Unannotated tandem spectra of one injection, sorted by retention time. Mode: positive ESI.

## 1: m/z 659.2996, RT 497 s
89.061 3
169.030 2
337.114 2
601.318 4
656.365 2
657.469 12
659.299 100

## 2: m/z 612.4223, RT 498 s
89.061 2
117.090 3
269.142 2
283.266 2
315.101 2
389.255 2
608.872 5
609.358 5
609.410 7
609.879 2
609.919 4
610.412 2
612.424 100

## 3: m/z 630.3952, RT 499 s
133.092 7
367.108 8
401.295 9
627.440 15
628.391 5
628.435 5
630.393 100

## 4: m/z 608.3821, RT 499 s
117.091 13
209.059 10
265.130 11
283.272 10
357.270 9
401.291 10
446.324 8
454.296 8
455.170 10
605.364 12
605.421 10
608.379 100

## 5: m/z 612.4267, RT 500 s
117.094 3
186.130 1
233.182 2
265.122 2
275.038 1
313.213 1
315.102 1
337.115 2
389.171 1
417.247 1
447.306 1
608.887 4
609.344 2
609.408 3
609.877 2
610.356 3
612.423 100

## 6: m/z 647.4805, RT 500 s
337.111 100
338.117 12
644.414 3
647.482 70

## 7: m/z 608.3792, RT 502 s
177.118 5
209.061 6
279.065 4
323.097 8
367.115 5
401.298 7
411.138 5
445.318 11
489.350 11
499.197 4
533.379 5
575.357 5
577.407 4
578.400 4
605.466 15
606.414 9
606.461 5
608.384 100

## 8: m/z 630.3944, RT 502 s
125.006 5
133.090 7
177.118 5
323.093 5
325.208 6
367.124 12
445.320 13
471.334 5
489.350 7
533.374 9
577.407 11
595.338 5
603.416 5
627.429 12
628.423 8
630.396 100

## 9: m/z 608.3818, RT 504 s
177.117 6
323.098 4
367.115 6
401.291 5
411.146 4
419.239 4
437.245 4
445.313 5
463.252 4
489.347 11
507.276 4
577.400 5
578.410 5
605.374 5
605.435 8
605.466 10
606.414 13
608.382 100

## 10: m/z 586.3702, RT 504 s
133.093 4
151.019 4
323.095 8
337.111 4
367.121 6
401.293 7
402.301 4
445.318 5
489.352 4
533.380 5
543.229 5
558.029 9
577.405 5
583.317 4
583.406 14
583.903 4
584.404 10
586.365 100

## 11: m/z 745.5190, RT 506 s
337.114 3
743.417 3
743.491 3
745.520 100

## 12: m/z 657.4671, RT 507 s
310.287 2
337.110 1
338.114 1
339.113 1
340.124 1
654.390 1
654.445 1
655.475 2
657.466 100

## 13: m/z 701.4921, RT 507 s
251.193 3
365.144 7
698.405 3
699.480 4
701.490 100

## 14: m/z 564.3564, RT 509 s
125.002 8
133.084 5
309.285 17
310.288 6
323.091 9
367.124 5
368.359 12
401.298 9
411.148 11
427.317 6
445.320 11
455.171 7
489.340 11
499.206 7
533.371 7
561.391 24
562.275 6
564.352 100

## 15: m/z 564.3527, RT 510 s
89.065 5
309.282 16
323.094 8
337.116 6
357.268 7
367.119 12
368.359 6
411.144 8
445.315 7
446.332 4
455.167 5
489.342 9
515.376 5
533.374 10
543.230 5
561.385 10
561.888 7
564.352 100

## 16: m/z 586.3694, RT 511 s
323.092 12
367.114 7
411.146 5
427.312 6
445.321 11
471.339 5
489.345 8
499.198 8
515.357 8
543.224 7
558.030 10
559.395 8
577.397 11
578.407 6
583.413 28
583.902 16
584.400 19
586.365 100

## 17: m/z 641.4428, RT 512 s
133.090 1
325.207 11
326.210 3
331.216 1
337.109 8
338.114 1
621.440 1
638.395 1
638.880 1
639.413 2
639.460 3
639.891 1
641.444 100

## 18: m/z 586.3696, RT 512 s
89.063 6
323.091 8
445.321 8
489.353 5
515.364 7
533.356 9
558.032 10
577.405 8
582.864 7
583.404 19
583.905 13
584.408 14
586.366 100

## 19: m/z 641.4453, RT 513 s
117.096 1
133.086 1
157.105 1
175.134 1
325.205 5
337.108 5
338.112 1
365.137 1
447.308 1
505.347 2
621.419 1
638.423 2
639.390 1
639.884 1
639.928 1
641.444 100

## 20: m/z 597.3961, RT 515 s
337.109 4
574.398 4
574.893 6
594.345 4
595.312 5
595.369 5
597.400 100

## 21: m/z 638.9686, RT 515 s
117.095 18
186.127 16
255.161 13
309.284 17
313.203 17
325.204 100
326.206 23
337.111 94
367.119 12
371.242 14
389.262 16
447.306 12
635.439 18
636.446 14
637.385 20

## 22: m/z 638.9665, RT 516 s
117.092 15
175.138 15
233.177 12
325.208 100
326.204 13
337.112 52
447.293 13
635.434 23
636.436 23
637.414 36

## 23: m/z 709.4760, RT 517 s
108.088 6
117.095 4
175.134 4
233.179 5
323.091 10
365.140 54
366.145 16
367.119 6
383.285 4
401.295 7
445.320 10
489.344 4
706.401 5
706.491 4
707.422 16
707.500 10
707.932 5
709.474 100

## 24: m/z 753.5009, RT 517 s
323.091 5
337.102 2
367.118 5
383.286 2
401.292 5
445.319 13
446.323 3
489.346 4
490.344 2
749.954 3
750.469 3
751.431 3
751.522 7
751.958 4
753.499 100

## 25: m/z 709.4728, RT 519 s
108.088 8
117.096 5
166.132 5
175.135 5
323.095 5
337.113 6
365.140 75
366.143 9
367.120 6
401.294 12
445.323 3
463.255 4
505.344 4
705.937 5
707.419 8
707.505 9
707.930 5
709.472 100

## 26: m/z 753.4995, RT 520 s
323.090 6
357.271 3
367.117 8
401.260 2
401.294 8
402.289 2
419.229 2
427.303 2
445.323 9
446.328 4
489.351 3
751.443 3
751.528 6
753.500 100

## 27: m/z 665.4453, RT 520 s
323.093 8
325.203 4
339.253 4
357.265 11
365.142 13
401.294 18
463.248 4
481.266 3
662.497 3
663.401 11
663.470 20
663.894 3
665.446 100

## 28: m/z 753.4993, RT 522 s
323.091 5
337.112 3
367.118 4
383.285 2
401.294 6
402.290 3
445.321 6
489.343 2
751.524 6
753.500 100

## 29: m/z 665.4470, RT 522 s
136.065 6
323.093 10
325.205 9
357.268 5
365.120 4
367.120 4
401.293 15
445.312 4
463.243 3
481.256 3
525.283 4
663.401 13
663.475 20
663.897 6
665.446 100

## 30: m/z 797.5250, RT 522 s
133.089 2
279.060 2
323.088 3
367.118 7
383.284 2
401.297 9
402.299 2
411.145 2
445.324 6
446.323 2
481.261 3
533.373 3
551.304 2
794.984 2
795.548 8
797.525 100

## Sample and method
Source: Homo sapiens
Instrument: maXis
Study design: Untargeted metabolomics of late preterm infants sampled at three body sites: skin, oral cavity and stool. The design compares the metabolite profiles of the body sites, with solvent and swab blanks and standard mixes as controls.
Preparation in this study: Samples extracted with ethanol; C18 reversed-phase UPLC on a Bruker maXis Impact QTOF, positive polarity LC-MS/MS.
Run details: clinical group: healthy late preterm infant; material: skin swab; method: C18 RP-UPLC maXis Impact positive mode
Accession: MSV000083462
